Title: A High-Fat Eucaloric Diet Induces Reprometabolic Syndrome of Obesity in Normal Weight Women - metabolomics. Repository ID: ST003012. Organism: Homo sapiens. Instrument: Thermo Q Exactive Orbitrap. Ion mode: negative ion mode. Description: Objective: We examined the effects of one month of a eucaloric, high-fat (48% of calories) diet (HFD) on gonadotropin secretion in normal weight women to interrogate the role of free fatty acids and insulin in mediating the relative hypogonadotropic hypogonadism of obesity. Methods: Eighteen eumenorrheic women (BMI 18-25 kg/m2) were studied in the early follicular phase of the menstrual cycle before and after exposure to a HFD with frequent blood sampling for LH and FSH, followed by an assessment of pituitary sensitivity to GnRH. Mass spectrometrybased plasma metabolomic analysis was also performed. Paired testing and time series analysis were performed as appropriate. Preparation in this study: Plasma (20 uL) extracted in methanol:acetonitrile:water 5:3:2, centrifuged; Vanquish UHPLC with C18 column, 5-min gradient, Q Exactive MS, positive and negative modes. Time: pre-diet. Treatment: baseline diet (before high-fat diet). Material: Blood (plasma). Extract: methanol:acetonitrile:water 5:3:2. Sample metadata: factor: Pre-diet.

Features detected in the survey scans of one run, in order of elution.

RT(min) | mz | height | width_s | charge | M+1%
2.72 | 239.068 | 5.9e4 | 3 | - | -
2.72 | 160.087 | 1.1e5 | 12 | - | -
2.72 | 276.100 | 1.0e5 | 5 | - | -
2.73 | 215.010 | 8.2e4 | 7 | - | -
2.74 | 265.121 | 1.3e5 | 12 | - | -
2.74 | 201.097 | 1.2e5 | 7 | - | -
2.74 | 281.127 | 1.0e5 | 3 | - | -
2.74 | 258.100 | 9.3e4 | 4 | - | -
2.74 | 268.096 | 8.8e4 | 3 | - | -
2.74 | 489.359 | 8.6e4 | 4 | - | -
2.74 | 245.116 | 7.9e4 | 5 | - | -
2.74 | 218.068 | 7.7e4 | 5 | - | -
2.74 | 209.083 | 6.6e4 | 3 | - | -
2.74 | 296.127 | 6.5e4 | 2 | - | -
2.74 | 214.085 | 6.0e4 | 2 | - | -
2.75 | 256.095 | 6.5e4 | 5 | - | -
2.76 | 112.039 | 7.1e4 | 3 | - | -
2.76 | 139.061 | 7.0e4 | 5 | - | -
2.76 | 108.046 | 5.5e4 | 2 | - | -
2.76 | 446.336 | 4.5e5 | 5 | - | -
2.77 | 217.084 | 1.1e5 | 20 | - | -
2.77 | 101.034 | 7.5e4 | 5 | - | -
2.77 | 867.593 | 7.4e4 | 4 | - | -
2.77 | 404.329 | 5.9e4 | 2 | - | -
2.77 | 752.561 | 5.1e4 | 3 | - | -
2.78 | 571.513 | 3.7e5 | 2 | 1 | 37
2.78 | 309.205 | 1.3e5 | 1 | - | -
2.78 | 256.846 | 1.0e5 | 10 | - | -
2.78 | 287.223 | 9.2e4 | 2 | - | -
2.78 | 405.304 | 8.6e4 | 5 | - | -
2.78 | 418.344 | 7.8e4 | 9 | - | -
2.78 | 877.580 | 7.7e4 | 3 | - | -
2.78 | 194.905 | 7.6e4 | 2 | - | -
2.78 | 171.138 | 7.5e4 | 2 | - | -
2.78 | 269.249 | 7.0e4 | 7 | - | -
2.78 | 194.049 | 6.4e4 | 3 | - | -
2.78 | 764.546 | 6.0e4 | 4 | - | -
2.78 | 207.105 | 5.7e4 | 3 | - | -
2.78 | 157.086 | 5.6e4 | 3 | - | -
2.78 | 375.274 | 2.5e5 | 3 | - | -
2.78 | 820.607 | 1.0e5 | 11 | - | -
2.78 | 161.913 | 9.3e4 | 15 | - | -
2.78 | 124.058 | 6.0e4 | 3 | - | -
2.79 | 216.853 | 3.7e5 | 14 | - | -
2.79 | 160.934 | 1.9e5 | 16 | - | -
2.79 | 378.293 | 1.8e5 | 18 | - | -
2.79 | 201.906 | 1.3e5 | 9 | - | -
2.79 | 146.965 | 1.2e5 | 6 | - | -
2.79 | 433.333 | 1.2e5 | 4 | - | -
2.79 | 669.299 | 9.7e4 | 2 | - | -
2.79 | 323.221 | 8.2e4 | 2 | - | -
2.79 | 217.854 | 7.9e4 | 10 | - | -
2.79 | 465.307 | 7.8e4 | 11 | - | -
2.79 | 368.265 | 7.0e4 | 3 | - | -
2.79 | 585.529 | 6.8e4 | 5 | - | -
2.79 | 93.824 | 6.7e4 | 3 | - | -
2.79 | 615.361 | 5.9e4 | 3 | - | -
2.79 | 85.028 | 4.6e4 | 2 | - | -
2.80 | 517.390 | 1.3e5 | 4 | - | -
2.80 | 557.458 | 9.8e4 | 5 | - | -
2.80 | 819.596 | 8.1e4 | 3 | - | -
2.80 | 688.582 | 1.5e5 | 13 | - | -
2.80 | 491.375 | 8.8e4 | 11 | - | -
2.80 | 113.071 | 6.8e4 | 2 | - | -
2.81 | 597.529 | 2.0e5 | 1 | - | -
2.81 | 377.274 | 9.2e4 | 9 | - | -
2.81 | 184.915 | 7.6e4 | 8 | - | -
2.81 | 474.389 | 7.0e4 | 7 | - | -
2.81 | 146.024 | 6.1e4 | 1 | - | -
2.81 | 613.329 | 5.7e4 | 3 | - | -
2.81 | 401.291 | 3.6e5 | 2 | 1 | 29
2.82 | 133.059 | 2.9e5 | 13 | - | -
2.82 | 190.109 | 9.3e4 | 8 | - | -
2.82 | 154.040 | 8.8e4 | 4 | - | -
2.82 | 123.038 | 6.8e4 | 6 | - | -
2.82 | 169.061 | 6.3e4 | 7 | - | -
2.83 | 299.259 | 1.2e5 | 10 | - | -
2.83 | 147.055 | 1.1e5 | 5 | - | -
2.83 | 244.084 | 9.4e4 | 14 | - | -
2.83 | 201.097 | 9.2e4 | 5 | - | -
2.83 | 292.132 | 9.1e4 | 6 | - | -
2.83 | 238.110 | 9.0e4 | 7 | - | -
2.83 | 147.074 | 8.2e4 | 5 | - | -
2.83 | 182.950 | 7.9e4 | 5 | - | -
2.83 | 296.127 | 7.7e4 | 4 | - | -
2.83 | 163.098 | 7.4e4 | 6 | - | -
2.83 | 307.143 | 7.3e4 | 8 | - | -
2.83 | 231.089 | 7.2e4 | 7 | - | -
2.83 | 265.096 | 7.0e4 | 4 | - | -
2.83 | 140.939 | 6.6e4 | 2 | - | -
2.83 | 126.066 | 6.0e4 | 5 | - | -
2.83 | 392.310 | 3.0e5 | 29 | - | -
2.83 | 116.923 | 2.7e5 | 6 | - | -
2.83 | 389.283 | 2.1e5 | 2 | - | -
2.83 | 826.561 | 2.1e5 | 13 | - | -
2.83 | 375.269 | 1.5e5 | 31 | - | -
2.83 | 876.577 | 1.4e5 | 9 | - | -
2.83 | 804.576 | 1.4e5 | 11 | - | -
2.83 | 785.671 | 1.4e5 | 13 | - | -
2.83 | 290.116 | 9.2e4 | 6 | - | -
2.83 | 765.554 | 8.9e4 | 13 | - | -
2.83 | 332.138 | 8.8e4 | 5 | - | -
2.84 | 217.073 | 1.3e5 | 19 | - | -
2.84 | 269.116 | 1.1e5 | 11 | - | -
2.84 | 236.094 | 9.5e4 | 5 | - | -
2.84 | 253.084 | 9.4e4 | 5 | - | -
2.84 | 94.028 | 9.3e4 | 8 | - | -
2.84 | 212.069 | 9.3e4 | 3 | - | -
2.84 | 151.070 | 9.1e4 | 8 | - | -
2.84 | 281.127 | 8.9e4 | 6 | - | -
2.84 | 87.044 | 8.2e4 | 8 | - | -
2.84 | 137.082 | 7.9e4 | 6 | - | -
2.84 | 112.039 | 7.8e4 | 5 | - | -
2.84 | 206.076 | 6.8e4 | 2 | - | -
2.84 | 211.081 | 6.6e4 | 3 | - | -
2.85 | 317.127 | 9.0e4 | 5 | - | -
2.85 | 922.492 | 9.0e4 | 10 | - | -
2.85 | 245.116 | 8.9e4 | 6 | - | -
2.86 | 137.071 | 1.0e5 | 13 | - | -
2.86 | 84.021 | 7.2e4 | 6 | - | -
2.86 | 268.132 | 1.1e5 | 7 | - | -
2.87 | 162.086 | 9.5e4 | 33 | - | -
2.87 | 319.143 | 6.6e4 | 3 | - | -
2.88 | 110.023 | 9.1e4 | 36 | - | -
2.88 | 827.565 | 8.3e4 | 4 | - | -
2.88 | 254.221 | 7.2e4 | 3 | - | -
2.88 | 207.105 | 9.3e4 | 5 | - | -
2.88 | 215.009 | 7.5e4 | 5 | - | -
2.88 | 144.043 | 7.1e4 | 4 | - | -
2.89 | 702.598 | 1.8e5 | 15 | - | -
2.89 | 778.559 | 1.7e5 | 12 | - | -
2.89 | 389.330 | 1.6e5 | 3 | - | -
2.89 | 140.985 | 1.1e5 | 12 | - | -
2.89 | 77.013 | 7.4e4 | 11 | - | -
2.90 | 521.389 | 1.2e5 | 32 | - | -
2.90 | 764.546 | 7.8e4 | 3 | - | -
2.90 | 270.111 | 1.1e5 | 14 | - | -
2.90 | 218.068 | 1.1e5 | 6 | - | -
2.90 | 108.032 | 9.2e4 | 7 | - | -
2.90 | 132.922 | 7.8e4 | 6 | - | -
2.90 | 123.038 | 6.6e4 | 1 | - | -
2.90 | 357.281 | 6.2e4 | 2 | - | -
2.91 | 341.270 | 1.2e5 | 2 | - | -
2.91 | 779.571 | 1.8e5 | 9 | 1 | 62
2.91 | 613.330 | 6.6e4 | 4 | - | -
2.92 | 115.014 | 4.8e5 | 3 | - | -
2.92 | 597.369 | 4.1e5 | 13 | 1 | 44
2.92 | 611.330 | 3.8e5 | 16 | - | -
2.92 | 329.288 | 3.0e5 | 9 | - | -
2.92 | 403.325 | 2.6e5 | 9 | - | -
2.92 | 473.385 | 2.5e5 | 9 | - | -
2.92 | 594.376 | 2.0e5 | 9 | - | -
2.92 | 362.287 | 1.6e5 | 5 | - | -
2.92 | 451.326 | 1.4e5 | 6 | - | -
2.92 | 131.009 | 1.2e5 | 6 | - | -
2.92 | 97.328 | 1.1e5 | 33 | - | -
2.92 | 817.580 | 1.0e5 | 10 | - | -
2.92 | 414.305 | 9.9e4 | 10 | - | -
2.92 | 451.292 | 9.5e4 | 3 | - | -
2.92 | 207.088 | 9.0e4 | 15 | - | -
2.92 | 128.009 | 7.5e4 | 3 | - | -
2.92 | 153.030 | 7.4e4 | 3 | - | -
2.92 | 127.014 | 6.7e4 | 8 | - | -
2.93 | 94.003 | 2.0e5 | 10 | - | -
2.93 | 84.019 | 8.4e4 | 11 | - | -
2.94 | 612.332 | 1.6e5 | 23 | - | -
2.94 | 491.375 | 1.1e5 | 2 | - | -
2.94 | 672.353 | 9.6e4 | 13 | - | -
2.94 | 141.029 | 8.1e4 | 5 | - | -
2.94 | 367.358 | 1.4e5 | 6 | - | -
2.94 | 224.069 | 7.4e4 | 3 | - | -
2.95 | 180.077 | 1.6e5 | 43 | - | -
2.95 | 243.100 | 4.7e5 | 2 | - | -
2.95 | 228.100 | 4.6e5 | 5 | - | -
2.95 | 323.221 | 4.5e5 | 3 | 1 | 20
2.95 | 204.089 | 4.5e5 | 9 | - | -
2.95 | 201.078 | 4.4e5 | 4 | - | -
2.95 | 133.040 | 4.3e5 | 15 | - | -
2.95 | 229.084 | 4.3e5 | 6 | - | -
2.95 | 254.116 | 4.1e5 | 4 | - | -
2.95 | 224.094 | 4.1e5 | 4 | - | -
2.95 | 279.112 | 3.9e5 | 5 | - | -
2.95 | 228.089 | 3.9e5 | 6 | - | -
2.95 | 176.093 | 3.8e5 | 5 | - | -
2.95 | 305.127 | 3.7e5 | 4 | - | -
2.95 | 191.093 | 3.6e5 | 8 | - | -
2.95 | 115.029 | 3.4e5 | 5 | - | -
2.95 | 214.109 | 3.4e5 | 4 | - | -
2.95 | 291.112 | 3.3e5 | 2 | - | -
2.95 | 293.127 | 3.3e5 | 4 | - | -
2.95 | 278.116 | 3.3e5 | 4 | - | -
2.95 | 241.084 | 3.2e5 | 6 | - | -
2.95 | 135.055 | 3.1e5 | 6 | - | -
2.95 | 226.109 | 3.0e5 | 2 | - | -
2.95 | 203.093 | 2.8e5 | 6 | - | -
2.95 | 242.105 | 2.7e5 | 5 | - | -
2.95 | 226.093 | 2.6e5 | 4 | - | -
2.95 | 197.083 | 2.6e5 | 6 | - | -
2.95 | 218.105 | 2.6e5 | 3 | - | -
2.95 | 230.105 | 2.6e5 | 15 | - | -
